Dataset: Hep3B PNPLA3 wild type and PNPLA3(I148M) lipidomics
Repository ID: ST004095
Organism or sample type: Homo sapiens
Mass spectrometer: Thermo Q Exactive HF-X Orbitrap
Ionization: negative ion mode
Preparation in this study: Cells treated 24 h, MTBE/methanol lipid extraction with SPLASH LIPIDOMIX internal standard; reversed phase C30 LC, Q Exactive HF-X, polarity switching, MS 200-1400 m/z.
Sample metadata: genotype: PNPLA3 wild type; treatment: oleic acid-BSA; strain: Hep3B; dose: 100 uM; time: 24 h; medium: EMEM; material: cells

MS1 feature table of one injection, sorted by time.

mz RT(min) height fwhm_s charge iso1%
1586.1035 10.64 1.1e5 8 1 82
214.4478 10.66 3.2e5 15 - -
1518.1182 10.66 3.1e5 8 1 94
747.4410 10.66 1.8e5 6 - -
945.5096 10.66 1.4e5 9 - -
833.6012 10.66 8.6e4 6 - -
748.6320 10.67 3.4e5 7 - -
534.4886 10.68 3.1e5 9 1 53
570.4657 10.70 1.2e5 6 - -
294.1790 10.72 7.1e4 10 - -
481.3320 10.73 2.0e5 15 - -
811.5818 10.73 8.6e4 4 - -
236.1051 10.73 6.1e4 7 - -
473.2824 10.74 3.4e5 13 1 32
1553.1256 10.74 2.5e5 9 1 115
779.6398 10.74 1.3e5 3 - -
770.5751 10.74 9.5e4 5 - -
1656.1177 10.74 7.0e4 4 1 135
221.1543 10.74 6.8e4 7 - -
815.6488 10.76 3.1e5 9 1 53
732.6254 10.76 1.9e5 16 - -
820.5701 10.76 1.6e5 12 - -
210.8836 10.76 1.2e5 9 - -
849.5650 10.77 3.0e5 6 - -
795.5180 10.77 2.2e5 4 - -
914.5759 10.77 2.0e5 5 1 63
823.5490 10.77 1.6e5 8 - -
721.5859 10.77 1.2e5 9 - -
831.6475 10.77 1.2e5 11 - -
719.5863 10.79 3.3e5 11 - -
806.5366 10.79 3.3e5 7 1 46
565.2296 10.79 2.5e5 7 1 34
1453.0931 10.79 2.1e5 9 1 90
735.5815 10.79 1.6e5 11 - -
264.9342 10.79 1.6e5 9 - -
242.1758 10.79 1.4e5 9 - -
297.1528 10.79 1.3e5 7 - -
329.2331 10.79 1.2e5 7 - -
727.6005 10.79 1.1e5 18 - -
232.9863 10.79 1.1e5 5 - -
481.4618 10.79 1.1e5 12 - -
545.3463 10.79 9.2e4 5 - -
269.2118 10.79 5.8e4 4 - -
561.2276 10.80 3.7e5 7 - -
475.3598 10.80 3.6e5 7 1 33
473.3439 10.80 3.4e5 6 - -
557.2287 10.80 3.2e5 7 - -
732.4965 10.80 3.1e5 6 - -
722.6168 10.80 2.9e5 11 1 63
747.5228 10.80 2.9e5 6 1 76
325.1842 10.80 2.5e5 8 - -
559.2272 10.80 2.3e5 5 - -
433.3298 10.80 2.1e5 4 - -
455.4104 10.80 2.0e5 10 - -
553.3373 10.80 1.9e5 6 - -
1556.0900 10.80 1.7e5 7 1 111
485.2727 10.80 1.7e5 7 - -
686.4789 10.80 1.5e5 11 - -
736.4933 10.80 1.4e5 9 - -
501.2674 10.80 1.3e5 5 - -
265.1476 10.80 1.3e5 7 - -
315.2537 10.80 1.2e5 6 - -
504.3542 10.80 1.2e5 7 - -
285.9082 10.80 9.4e4 5 - -
311.1685 10.82 4.0e5 9 - -
562.2290 10.82 3.5e5 7 - -
511.3255 10.82 2.3e5 5 - -
439.4153 10.82 1.7e5 11 - -
206.9721 10.82 1.3e5 11 - -
750.1486 10.82 1.0e5 4 - -
659.4666 10.83 3.3e5 7 - -
249.9634 10.83 3.2e5 9 - -
531.3495 10.83 2.8e5 6 - -
479.3514 10.83 2.2e5 8 - -
700.4921 10.83 2.2e5 8 - -
1582.1033 10.83 1.7e5 12 1 104
745.5049 10.83 1.5e5 6 - -
297.1622 10.83 1.4e5 11 - -
517.2627 10.83 1.1e5 5 - -
709.4820 10.83 1.1e5 9 - -
1489.1709 10.83 1.0e5 4 - -
814.5223 10.83 8.6e4 7 - -
579.3132 10.83 8.0e4 5 - -
505.3504 10.85 4.1e5 8 1 37
1456.0579 10.85 3.0e5 8 1 88
781.6313 10.85 2.8e5 9 - -
1465.0747 10.85 2.3e5 6 1 83
864.5561 10.85 2.1e5 5 - -
425.3998 10.85 1.9e5 9 - -
339.1997 10.85 1.8e5 14 - -
822.5305 10.85 1.8e5 11 - -
483.4417 10.85 1.7e5 11 - -
411.3839 10.85 1.6e5 7 - -
467.4468 10.85 1.3e5 13 - -
773.6407 10.85 1.2e5 11 - -
606.5099 10.85 1.2e5 6 - -
699.6166 10.85 1.2e5 12 - -
748.5154 10.85 1.1e5 6 - -
850.6198 10.85 8.8e4 6 - -
734.5358 10.86 3.7e5 4 - -
1462.0714 10.86 3.4e5 4 1 77
768.6812 10.86 2.9e5 9 - -
756.4080 10.86 2.8e5 4 - -
1447.1230 10.86 2.3e5 4 1 84
750.6086 10.86 2.1e5 12 - -
720.5897 10.86 1.9e5 9 - -
830.5989 10.86 1.9e5 6 - -
736.5839 10.86 1.2e5 7 - -
692.5139 10.86 1.0e5 8 - -
859.5338 10.88 4.0e5 9 1 48
1594.0810 10.88 1.8e5 10 1 99
1568.0677 10.88 9.5e4 7 - -
1584.1083 10.88 9.3e4 6 - -
648.4819 10.89 4.1e5 4 - -
799.6098 10.89 3.9e5 3 - -
793.6292 10.89 3.9e5 7 1 68
778.6356 10.89 3.0e5 5 - -
892.4659 10.89 2.5e5 5 - -
898.4822 10.89 2.1e5 7 - -
880.4871 10.89 1.2e5 7 - -
769.5702 10.89 1.1e5 4 - -
762.5734 10.91 2.6e5 5 - -
754.5413 10.91 1.5e5 12 - -
944.5624 10.91 1.4e5 11 - -
1562.0407 10.92 1.4e5 7 - -
1492.0931 10.94 9.5e4 5 - -
660.4688 10.95 1.3e5 17 - -
839.5648 10.95 1.2e5 8 - -
727.6468 10.95 9.4e4 6 - -
1552.0386 10.97 4.2e5 7 1 109
1479.1100 10.97 1.5e5 6 1 110
777.1524 10.97 1.5e5 4 - -
841.5699 10.97 9.8e4 7 - -
912.5665 10.98 3.2e5 9 1 41
713.5618 10.98 2.6e5 8 1 71
918.4816 10.98 2.1e5 8 - -
789.1225 10.98 1.5e5 4 - -
1491.0848 10.98 1.3e5 5 - -
838.5596 10.99 2.6e5 9 - -
783.0999 10.99 1.5e5 5 - -
902.5099 10.99 1.3e5 5 - -
924.4997 10.99 1.3e5 7 - -
795.0143 11.01 2.9e5 7 - -
782.1118 11.01 2.5e5 8 - -
919.4848 11.02 1.6e5 6 - -
796.0319 11.02 1.6e5 6 - -
214.4509 11.04 4.1e5 11 - -
1577.0796 11.04 1.9e5 12 - -
302.8280 11.04 1.5e5 16 - -
1570.0820 11.05 3.3e5 7 1 109
720.4977 11.05 3.3e5 6 - -
483.4421 11.05 1.3e5 9 - -
206.6404 11.08 1.3e5 10 - -
906.5025 11.10 3.2e5 18 1 60
685.4814 11.10 2.5e5 21 1 54
827.0006 11.10 2.2e5 4 - -
1576.0762 11.10 1.9e5 11 - -
746.5138 11.11 3.3e5 8 - -
722.5355 11.11 2.7e5 11 1 49
783.9058 11.11 2.5e5 14 - -
833.5290 11.11 2.2e5 5 - -
802.4921 11.11 2.2e5 4 - -
795.9773 11.11 2.1e5 14 - -
771.2691 11.13 2.7e5 10 - -
782.5335 11.13 2.1e5 4 - -
873.5504 11.13 2.1e5 10 - -
776.7240 11.13 1.6e5 13 - -
819.6755 11.13 1.5e5 6 - -
1420.0390 11.14 2.9e5 6 1 97
1608.1171 11.14 2.6e5 9 1 102
761.5795 11.14 1.9e5 10 - -
411.3842 11.14 1.4e5 7 - -
761.5338 11.16 4.0e5 8 - -
776.4368 11.16 3.8e5 17 - -
776.6770 11.16 2.0e5 5 - -
1537.1155 11.17 3.5e5 11 - -
836.5801 11.17 1.4e5 9 - -
758.5341 11.18 2.3e5 4 - -
214.1346 11.21 1.4e5 13 - -
809.2287 11.23 2.4e5 17 - -
856.5126 11.24 3.2e5 4 - -
1566.0717 11.24 3.1e5 5 1 106
1520.0678 11.24 2.0e5 9 - -
200.6402 11.24 1.9e5 21 - -
1643.1056 11.24 1.6e5 3 - -
1592.0886 11.26 2.8e5 7 - -
1446.0526 11.26 2.7e5 13 1 107
689.5602 11.26 2.4e5 10 - -
929.5386 11.26 2.2e5 8 1 92
200.6450 11.26 1.8e5 19 - -
481.3326 11.26 1.1e5 8 - -
1546.0843 11.27 3.8e5 8 1 102
1601.0610 11.27 3.4e5 14 1 78
1619.1073 11.27 3.3e5 10 1 92
711.4964 11.27 1.5e5 9 - -
732.6948 11.29 2.3e5 8 - -
1574.0382 11.29 1.7e5 5 1 89
1573.1007 11.30 2.6e5 7 - -
715.4742 11.30 1.7e5 5 - -
522.4887 11.31 1.4e5 5 - -
1454.0218 11.33 3.4e5 7 1 69
1525.0918 11.33 2.8e5 12 - -
895.4869 11.36 2.3e5 4 - -
701.5841 11.36 2.1e5 17 - -
764.3951 11.37 3.6e5 8 - -
776.5875 11.37 2.7e5 6 - -
1625.0624 11.37 2.5e5 5 - -
765.9078 11.37 2.5e5 10 - -
1627.0688 11.37 2.2e5 3 - -
311.1685 11.39 4.0e5 10 - -
825.5631 11.39 2.6e5 11 - -
878.5123 11.39 2.6e5 9 - -
302.8300 11.39 2.5e5 14 - -
221.3873 11.40 4.2e5 5 - -
765.9212 11.40 3.6e5 8 - -
221.3935 11.40 3.5e5 6 - -
1526.0361 11.40 3.3e5 9 1 101
1015.5078 11.40 2.8e5 6 - -
221.6384 11.40 2.7e5 4 - -
221.6439 11.40 2.5e5 3 - -
1617.0951 11.42 3.2e5 8 1 94
325.1842 11.42 2.0e5 30 - -
1505.0744 11.46 3.0e5 6 - -
453.4314 11.46 2.1e5 21 - -
848.5449 11.46 1.9e5 6 - -
1669.1277 11.46 1.5e5 4 1 117
299.9188 11.47 3.4e5 10 - -
1481.0432 11.47 3.3e5 7 - -
1552.0478 11.47 2.6e5 5 - -
1545.0915 11.49 1.4e5 4 - -
1506.0718 11.50 2.4e5 9 - -
1586.1351 11.50 2.2e5 10 1 120
783.4993 11.50 2.2e5 13 1 44
207.1444 11.50 6.1e4 10 - -
769.5598 11.52 2.5e5 5 - -
858.5264 11.53 2.7e5 7 1 63
1613.1536 11.53 9.8e4 6 - -
834.5703 11.53 9.7e4 11 - -
397.3686 11.53 9.2e4 13 - -
829.0114 11.53 8.1e4 12 - -
814.5604 11.55 2.0e5 17 - -
932.5183 11.55 1.2e5 8 - -
775.5984 11.55 1.1e5 14 - -
594.5103 11.58 8.7e4 5 - -
1594.1010 11.59 1.4e5 12 1 83
1456.0358 11.59 1.1e5 5 - -
243.1601 11.59 5.8e4 8 - -
218.8774 11.59 5.1e4 17 - -
1499.0865 11.61 2.5e5 11 1 73
815.5648 11.61 1.2e5 18 - -
1557.1021 11.61 7.4e4 9 - -
841.5221 11.62 2.5e5 10 1 47
740.8996 11.62 2.0e5 8 - -
673.4813 11.62 1.3e5 16 - -
895.4855 11.62 1.2e5 10 - -
719.5855 11.62 1.1e5 8 1 45
1577.0601 11.62 1.1e5 6 - -
860.5851 11.62 1.1e5 14 - -
803.8435 11.62 9.1e4 8 - -
1542.0734 11.62 7.5e4 7 1 134
232.9316 11.62 6.5e4 4 - -
870.4811 11.63 2.7e5 10 1 53
878.5152 11.63 2.2e5 11 1 50
876.4992 11.63 2.0e5 9 1 50
740.1680 11.63 1.5e5 7 - -
1568.0861 11.63 1.4e5 10 1 88
900.4985 11.63 1.3e5 10 - -
1515.0623 11.63 1.2e5 3 1 99
824.4857 11.63 9.3e4 8 - -
724.5004 11.63 7.5e4 6 - -
454.4344 11.63 6.6e4 6 - -
1482.0526 11.65 3.8e5 6 1 98
1552.0568 11.65 3.6e5 6 1 76
864.5764 11.65 2.7e5 13 - -
740.1540 11.65 1.8e5 8 - -
854.5140 11.65 1.7e5 9 1 53
220.8771 11.65 7.7e4 17 - -
746.4303 11.66 2.3e5 7 - -
770.5683 11.66 1.3e5 15 - -
1526.1105 11.66 1.0e5 7 - -
742.6318 11.66 9.5e4 17 - -
735.6775 11.66 8.5e4 7 - -
202.6327 11.66 8.1e4 7 - -
233.9299 11.66 5.8e4 8 - -
734.6886 11.68 1.8e5 7 - -
1579.0751 11.68 8.2e4 5 - -
735.5818 11.69 1.3e5 17 - -
495.4783 11.69 1.0e5 13 - -
294.1794 11.69 7.0e4 17 - -
1530.0615 11.69 6.9e4 7 - -
840.5773 11.71 4.1e5 13 1 56
777.6326 11.71 2.5e5 32 - -
859.5295 11.71 9.3e4 6 - -
904.5333 11.71 7.3e4 4 - -
1563.1316 11.72 1.3e5 10 1 70
1578.0715 11.72 1.0e5 7 - -
1493.1279 11.72 8.3e4 18 1 135
748.6184 11.72 6.0e4 8 - -
734.5351 11.74 9.0e4 10 - -
705.5270 11.74 8.1e4 11 - -
1589.1477 11.74 5.5e4 9 - -
911.5831 11.75 6.8e4 10 - -
249.9779 11.77 1.2e5 54 - -
1529.1472 11.77 1.1e5 6 1 68
1555.1644 11.77 1.1e5 10 1 114
798.1855 11.77 6.9e4 12 - -
1562.1238 11.77 6.1e4 6 - -
1513.1171 11.77 5.1e4 6 - -
798.0328 11.78 1.4e5 9 - -
798.6941 11.78 1.2e5 6 - -
1517.1363 11.78 1.2e5 20 1 87
787.5735 11.78 1.1e5 11 - -
796.6419 11.78 7.2e4 5 - -
280.9827 11.78 6.0e4 8 - -
905.6108 11.79 6.5e4 11 - -
1550.2109 11.81 2.7e5 9 1 85
1581.1810 11.81 1.8e5 11 - -
927.5616 11.81 1.6e5 10 - -
797.1885 11.81 1.5e5 12 2 152
758.5791 11.81 9.4e4 7 - -
958.5336 11.81 7.4e4 12 - -
824.5455 11.82 3.6e5 15 1 52
933.5795 11.82 2.1e5 11 1 56
795.5912 11.82 1.3e5 11 - -
791.0812 11.82 9.3e4 14 - -
780.5347 11.82 6.5e4 9 - -
790.9705 11.82 4.7e4 7 - -
798.0094 11.84 1.2e5 12 - -
920.5651 11.84 1.2e5 16 - -
797.1738 11.84 9.2e4 10 - -
1543.1641 11.85 2.4e5 10 1 71
1582.1845 11.85 1.4e5 13 - -
1574.1265 11.85 1.3e5 15 - -
1612.1508 11.85 9.9e4 10 1 80
676.4925 11.85 9.2e4 7 - -
928.5666 11.85 9.0e4 10 - -
650.4974 11.87 3.6e5 7 1 32
769.5602 11.87 2.0e5 9 - -
214.1345 11.87 1.5e5 49 - -
823.5496 11.87 1.2e5 7 - -
964.5507 11.87 9.8e4 27 1 80
829.0095 11.87 5.0e4 10 - -
899.5660 11.88 1.4e5 10 1 72
804.2082 11.88 1.0e5 17 - -
926.5355 11.88 7.5e4 27 - -
223.0280 11.88 7.5e4 11 - -
784.1230 11.88 6.3e4 10 - -
1050.6958 11.90 8.7e4 5 - -
1607.1942 11.90 6.4e4 8 - -
1548.1109 11.91 1.1e5 21 1 95
1486.0832 11.91 9.2e4 8 - -
876.4984 11.91 8.5e4 13 - -
845.5335 11.91 7.4e4 4 - -
1611.1469 11.91 5.8e4 8 - -
468.4503 11.91 4.6e4 10 - -
708.5457 11.92 2.6e5 7 - -
1099.2723 11.92 1.5e5 5 1 90
1575.1290 11.92 1.3e5 16 - -
787.5978 11.92 1.3e5 12 - -
862.5970 11.92 1.1e5 11 1 50
852.6242 11.92 7.0e4 10 - -
921.5672 11.92 6.5e4 10 - -
810.5660 11.94 1.7e5 15 - -
1600.1497 11.94 9.4e4 5 1 67
732.5470 11.94 7.2e4 6 - -
904.6070 11.94 7.2e4 16 - -
1562.1248 11.94 6.2e4 16 - -
645.1509 11.94 4.6e4 9 - -
875.5657 11.95 2.7e5 8 1 52
214.4460 11.95 1.7e5 34 - -
860.5515 11.95 1.1e5 16 - -
843.5371 11.95 1.0e5 10 - -
1511.0895 11.95 9.9e4 11 1 117
920.5172 11.95 7.5e4 16 - -
203.0597 11.95 6.6e4 22 - -
884.5645 11.97 3.2e5 29 - -
819.5865 11.97 2.4e5 19 - -
756.5550 11.97 1.8e5 14 - -
923.5823 11.97 1.2e5 22 - -
1537.1105 11.97 1.1e5 16 - -
770.4959 11.97 8.9e4 13 - -
851.6285 11.97 7.5e4 11 - -
440.4189 11.97 7.0e4 14 - -
727.5994 11.97 6.4e4 10 - -
297.2434 11.97 5.0e4 8 - -
849.5492 11.98 3.3e5 7 - -
894.4815 11.98 1.7e5 9 1 39
794.5719 11.98 1.6e5 14 - -
869.5526 11.98 1.1e5 7 - -
851.5637 11.98 1.0e5 31 - -
1506.0537 11.98 8.5e4 5 1 96
758.3984 11.98 8.3e4 6 - -
770.7247 11.98 7.9e4 5 - -
211.0970 11.98 5.2e4 8 - -
879.5152 11.98 5.0e4 6 - -
955.5526 12.00 3.6e5 6 1 45
900.4984 12.00 1.7e5 8 - -
735.5816 12.00 1.6e5 31 - -
1510.0821 12.00 1.4e5 9 - -
1531.0560 12.00 1.3e5 5 1 110
